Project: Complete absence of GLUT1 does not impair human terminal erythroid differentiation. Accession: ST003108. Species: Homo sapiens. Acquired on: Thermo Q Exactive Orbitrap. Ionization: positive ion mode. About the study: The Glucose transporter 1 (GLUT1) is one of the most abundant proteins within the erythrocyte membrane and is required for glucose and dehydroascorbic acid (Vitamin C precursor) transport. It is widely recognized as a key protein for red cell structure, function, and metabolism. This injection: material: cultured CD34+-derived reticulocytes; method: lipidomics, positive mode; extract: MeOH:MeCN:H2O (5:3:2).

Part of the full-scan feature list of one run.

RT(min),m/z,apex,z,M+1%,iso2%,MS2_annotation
3.11,550.628,3.2e5,1,43,-,
3.13,752.557,3.8e6,1,48,21,
3.13,778.573,1.8e6,1,49,-,
3.13,789.619,1.0e6,-,-,-,
3.13,780.590,9.1e5,-,-,-,
3.13,728.558,4.1e5,-,-,-,
3.13,785.652,3.9e5,-,-,-,SM 40:2;O2; C45H89N2O6P [M+H]+
3.13,800.555,2.4e5,1,51,-,
3.13,260.117,1.9e5,-,-,-,
3.15,663.453,1.0e7,1,47,11,
3.15,721.506,9.5e6,1,49,-,
3.15,680.480,2.7e6,-,-,-,
3.15,811.668,2.5e6,1,51,-,
3.15,848.652,4.0e5,1,53,-,PC O-42:6; C50H90NO7P [M+H]+
3.15,203.113,3.2e5,1,9,-,
3.15,766.578,3.2e5,-,-,-,
3.15,833.650,3.0e5,-,-,-,C47H91N2O6P [M+Na]+
3.17,837.683,3.2e5,-,-,-,
3.17,825.654,1.7e5,-,-,-,
3.19,781.594,4.6e5,-,-,-,
3.19,802.572,1.5e5,1,53,-,
3.21,813.683,6.4e5,1,50,15,SM 42:2;O2; C47H93N2O6P [M+H]+
3.21,850.668,2.4e5,-,-,-,
3.26,219.090,2.0e5,-,-,-,
3.45,399.178,5.6e5,-,-,-,
3.56,381.167,2.6e5,1,23,-,
3.59,441.225,2.3e5,-,-,-,
3.72,478.389,2.9e5,1,33,-,
3.80,284.972,1.8e5,-,-,-,
3.85,184.189,1.7e5,-,-,-,
3.87,257.267,2.0e5,-,-,-,
3.89,461.289,1.7e5,-,-,-,
3.96,256.263,1.2e6,-,-,-,C16H34NO+
3.96,284.295,6.8e5,-,-,-,
3.96,466.259,6.4e5,1,35,6,C28H36NO5+
3.96,130.159,6.0e5,-,-,-,C8H20N+
3.96,419.243,4.8e5,1,23,-,
3.96,526.316,3.2e5,-,-,-,C31H44NO6+
3.96,448.269,1.9e5,1,30,-,
3.98,376.212,3.9e6,1,23,-,Bisphenol A (2;3-dihydroxypropyl) glycidyl ether; C21H26O5 [M+NH4]+
3.98,358.201,2.8e6,1,23,-,Bisphenol A diglycidyl ether; C21H24O4 [M+NH4]+
3.98,209.117,2.7e6,-,-,-,C12H17O3+
3.98,197.201,1.7e6,1,13,-,C12H25N2+
3.98,436.269,1.6e6,1,28,5,
3.98,183.186,1.5e6,-,-,-,
3.98,484.269,1.4e6,1,32,6,C28H38NO6+
3.98,418.259,1.1e6,1,25,-,C24H36NO5+
3.98,478.316,1.0e6,1,31,6,
3.98,395.226,1.0e6,-,-,-,
3.98,169.170,8.1e5,1,11,-,
3.98,191.107,8.1e5,1,13,-,
3.98,155.154,7.7e5,-,-,-,
3.98,251.164,4.3e5,1,16,-,C15H23O3+
3.98,135.080,4.2e5,-,-,-,C9H11O+
3.98,141.139,4.0e5,1,10,-,
3.98,418.222,3.4e5,1,26,-,C23H32NO6+
3.98,436.233,2.8e5,1,27,-,C23H34NO7+
4.13,394.222,4.4e6,-,-,-,C21H28O6 [M+NH4]+
4.13,431.243,1.8e5,-,-,-,
4.22,377.196,4.5e5,1,22,-,
4.22,210.120,3.8e5,-,-,-,
4.22,239.106,1.6e5,-,-,-,
4.24,396.228,1.5e5,-,-,-,
4.54,247.051,5.4e5,-,-,-,
4.56,290.081,3.3e5,1,12,-,
4.56,271.051,1.8e5,-,-,-,
4.59,138.091,1.8e5,-,-,-,
4.76,146.154,4.5e5,1,9,-,C8H20NO+
4.76,225.209,1.7e5,-,-,-,
4.78,132.138,4.2e6,1,8,-,C7H18NO+
4.78,249.254,1.1e6,1,13,-,
4.78,263.269,4.1e5,1,13,-,
4.78,204.995,2.7e5,-,-,-,
4.78,260.117,1.9e5,-,-,-,
4.78,224.026,1.8e5,-,-,-,
4.78,236.072,1.5e5,-,-,-,
4.78,263.160,1.5e5,-,-,-,
4.80,139.988,1.6e6,1,5,42,
4.80,235.238,1.0e6,1,12,-,
4.80,199.999,9.6e5,1,6,-,
4.80,218.032,9.1e5,1,7,42,
4.80,159.019,8.4e5,-,-,-,
4.80,200.059,6.3e5,-,-,-,
4.80,219.030,6.2e5,1,7,-,
4.80,181.014,5.8e5,1,6,41,
4.80,203.113,5.0e5,-,-,-,
4.80,261.181,4.9e5,1,12,-,
4.80,219.090,4.8e5,-,-,-,
4.80,178.050,4.1e5,-,-,-,
4.80,140.986,4.0e5,-,-,-,
4.80,184.082,3.9e5,-,-,-,
4.80,161.014,3.6e5,-,-,-,
4.80,197.022,3.4e5,-,-,-,
4.80,158.011,3.3e5,-,-,-,
4.80,140.996,2.6e5,-,-,-,
4.80,155.995,2.4e5,-,-,-,
4.80,238.061,2.4e5,-,-,-,
4.80,263.170,2.2e5,-,-,-,
4.80,182.022,2.1e5,-,-,-,
4.80,216.028,1.9e5,-,-,-,
4.80,160.017,1.8e5,-,-,-,
4.80,244.139,1.8e5,-,-,-,
4.80,180.045,1.7e5,-,-,-,
4.80,216.053,1.6e5,-,-,-,
4.80,181.028,1.6e5,-,-,-,
4.80,158.972,1.5e5,-,-,-,
4.82,198.209,5.1e6,2,25,-,
4.82,395.411,4.1e6,1,25,3,C24H51N4+
4.82,199.001,2.8e6,1,6,38,
4.82,227.223,2.5e6,1,12,-,C12H27N4+
4.82,146.165,2.4e6,1,8,-,spermidine; C7H19N3 [M+H]+
4.82,256.275,1.7e6,1,16,-,C15H34N3+
4.82,158.165,6.9e5,1,9,-,C8H20N3+
4.82,282.290,5.8e5,-,-,-,C17H36N3+
4.82,184.181,3.0e5,-,-,-,
4.82,157.975,2.6e5,-,-,-,
4.82,202.228,2.3e5,-,-,-,
4.82,175.001,2.3e5,-,-,-,
4.82,129.139,1.9e5,-,-,-,C7H17N2+
4.82,202.994,1.6e5,-,-,-,
4.84,277.176,4.5e6,1,13,-,C12H25N2O5+
4.84,245.234,6.3e5,-,-,-,N1-acetylspermine; C12H28N4O [M+H]+
4.84,215.223,2.9e5,-,-,-,C11H27N4+
4.84,279.254,2.4e5,-,-,-,
4.84,431.387,1.7e5,-,-,-,
4.87,140.105,3.1e5,-,-,-,
4.87,154.120,2.6e5,-,-,-,
4.87,164.921,1.6e5,-,-,-,
